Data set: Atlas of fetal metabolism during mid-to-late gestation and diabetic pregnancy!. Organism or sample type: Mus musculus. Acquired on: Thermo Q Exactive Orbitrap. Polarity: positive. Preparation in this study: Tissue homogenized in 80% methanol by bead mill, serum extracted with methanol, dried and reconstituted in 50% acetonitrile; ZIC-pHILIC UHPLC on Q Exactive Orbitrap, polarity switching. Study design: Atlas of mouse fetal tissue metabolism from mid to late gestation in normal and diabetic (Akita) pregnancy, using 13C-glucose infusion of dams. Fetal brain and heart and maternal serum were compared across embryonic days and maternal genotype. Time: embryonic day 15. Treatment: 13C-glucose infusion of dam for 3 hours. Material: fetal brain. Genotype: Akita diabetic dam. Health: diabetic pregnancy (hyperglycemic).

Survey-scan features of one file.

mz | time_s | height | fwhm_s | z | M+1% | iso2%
132.102 | 546 | 4.3e4 | 139 | - | - | -
386.145 | 546 | 4.1e4 | 15 | - | - | -
181.070 | 546 | 3.9e4 | 15 | - | - | -
207.005 | 546 | 3.9e4 | 19 | - | - | -
109.028 | 546 | 3.4e4 | 19 | - | - | -
469.048 | 546 | 3.3e4 | 22 | - | - | -
304.059 | 546 | 3.0e4 | 15 | - | - | -
336.893 | 546 | 2.9e4 | 19 | - | - | -
142.086 | 546 | 2.7e4 | 240 | - | - | -
301.069 | 546 | 2.5e4 | 22 | - | - | -
309.014 | 546 | 2.1e4 | 16 | - | - | -
104.043 | 546 | 2.0e4 | 92 | - | - | -
76.040 | 546 | 1.5e4 | 19 | - | - | -
210.061 | 546 | 1.4e4 | 41 | - | - | -
138.055 | 546 | 1.2e4 | 19 | - | - | -
283.018 | 549 | 2.2e5 | 22 | 1 | 16 | 11
126.102 | 549 | 2.2e5 | 28 | 1 | 6 | -
215.102 | 549 | 4.9e4 | 25 | - | - | -
152.070 | 549 | 4.7e4 | 22 | - | - | -
256.927 | 549 | 4.5e4 | 25 | - | - | -
279.685 | 549 | 4.4e4 | 22 | - | - | -
414.883 | 549 | 4.1e4 | 22 | - | - | -
246.036 | 549 | 3.9e4 | 22 | - | - | -
203.022 | 549 | 3.7e4 | 19 | - | - | -
249.046 | 549 | 3.7e4 | 19 | - | - | -
125.071 | 549 | 3.3e4 | 313 | - | - | -
109.076 | 549 | 3.3e4 | 28 | - | - | -
276.073 | 549 | 2.9e4 | 22 | - | - | -
220.057 | 549 | 2.6e4 | 19 | - | - | -
184.107 | 549 | 2.6e4 | 31 | - | - | -
287.032 | 549 | 2.5e4 | 15 | - | - | -
285.092 | 549 | 2.4e4 | 22 | - | - | -
358.874 | 549 | 2.1e4 | 19 | - | - | -
157.097 | 549 | 2.0e4 | 137 | - | - | -
171.137 | 549 | 1.9e4 | 66 | - | - | -
332.053 | 549 | 1.9e4 | 31 | - | - | -
166.086 | 549 | 1.9e4 | 79 | - | - | -
408.074 | 549 | 1.8e4 | 12 | - | - | -
311.115 | 552 | 2.3e5 | 16 | - | - | -
273.036 | 552 | 2.2e5 | 19 | 1 | 28 | 24
316.132 | 552 | 2.1e5 | 16 | 1 | 24 | 21
312.119 | 552 | 2.0e5 | 16 | - | - | -
212.062 | 552 | 1.6e5 | 19 | 1 | 7 | -
212.105 | 552 | 1.6e5 | 111 | - | - | -
313.122 | 552 | 1.1e5 | 16 | - | - | -
219.005 | 552 | 1.1e5 | 19 | - | - | -
212.179 | 552 | 1.0e5 | 41 | - | - | -
264.046 | 552 | 6.8e4 | 22 | 1 | 28 | -
237.015 | 552 | 6.6e4 | 19 | - | - | -
267.056 | 552 | 6.5e4 | 19 | - | - | -
212.053 | 552 | 6.4e4 | 67 | - | - | -
176.961 | 552 | 4.8e4 | 34 | - | - | -
279.066 | 552 | 4.5e4 | 28 | - | - | -
276.046 | 552 | 4.4e4 | 19 | - | - | -
432.065 | 552 | 4.3e4 | 19 | - | - | -
314.126 | 552 | 4.3e4 | 16 | - | - | -
184.084 | 552 | 3.8e4 | 57 | - | - | -
290.062 | 552 | 3.2e4 | 19 | - | - | -
618.322 | 552 | 3.2e4 | 19 | - | - | -
278.909 | 552 | 3.2e4 | 25 | - | - | -
315.128 | 552 | 3.1e4 | 19 | - | - | -
220.008 | 552 | 2.9e4 | 19 | - | - | -
168.068 | 552 | 2.8e4 | 133 | - | - | -
298.992 | 552 | 2.7e4 | 19 | - | - | -
282.099 | 552 | 2.7e4 | 28 | - | - | -
380.111 | 552 | 2.6e4 | 13 | - | - | -
286.028 | 552 | 2.3e4 | 19 | - | - | -
398.992 | 552 | 2.3e4 | 19 | - | - | -
289.038 | 552 | 2.0e4 | 19 | - | - | -
238.018 | 552 | 2.0e4 | 13 | - | - | -
221.011 | 552 | 2.0e4 | 13 | - | - | -
308.034 | 552 | 1.8e4 | 38 | - | - | -
296.097 | 552 | 1.8e4 | 13 | - | - | -
496.969 | 552 | 1.7e4 | 19 | - | - | -
301.016 | 552 | 1.4e4 | 22 | - | - | -
186.106 | 552 | 1.3e4 | 15 | - | - | -
247.039 | 552 | 1.3e4 | 12 | - | - | -
242.042 | 552 | 1.2e4 | 16 | - | - | -
308.074 | 555 | 8.6e4 | 22 | 1 | 27 | -
313.028 | 555 | 8.0e4 | 19 | 1 | 33 | 25
291.046 | 555 | 6.5e4 | 19 | 1 | 30 | -
204.061 | 555 | 6.1e4 | 19 | - | - | -
171.005 | 555 | 5.8e4 | 19 | - | - | -
347.166 | 555 | 3.6e4 | 19 | - | - | -
122.081 | 555 | 3.0e4 | 280 | - | - | -
277.049 | 555 | 2.9e4 | 13 | - | - | -
346.088 | 555 | 2.4e4 | 16 | - | - | -
188.031 | 555 | 2.3e4 | 13 | - | - | -
247.103 | 555 | 2.1e4 | 16 | - | - | -
219.097 | 555 | 1.8e4 | 13 | - | - | -
343.039 | 555 | 1.5e4 | 13 | - | - | -
239.022 | 555 | 1.4e4 | 13 | - | - | -
255.026 | 555 | 1.4e4 | 13 | - | - | -
303.046 | 559 | 5.3e4 | 25 | - | - | -
321.057 | 559 | 2.9e4 | 25 | - | - | -
240.924 | 559 | 2.5e4 | 22 | - | - | -
346.124 | 559 | 2.5e4 | 22 | - | - | -
156.026 | 559 | 1.9e4 | 25 | - | - | -
198.943 | 559 | 1.7e4 | 25 | - | - | -
190.107 | 562 | 1.9e5 | 385 | - | - | -
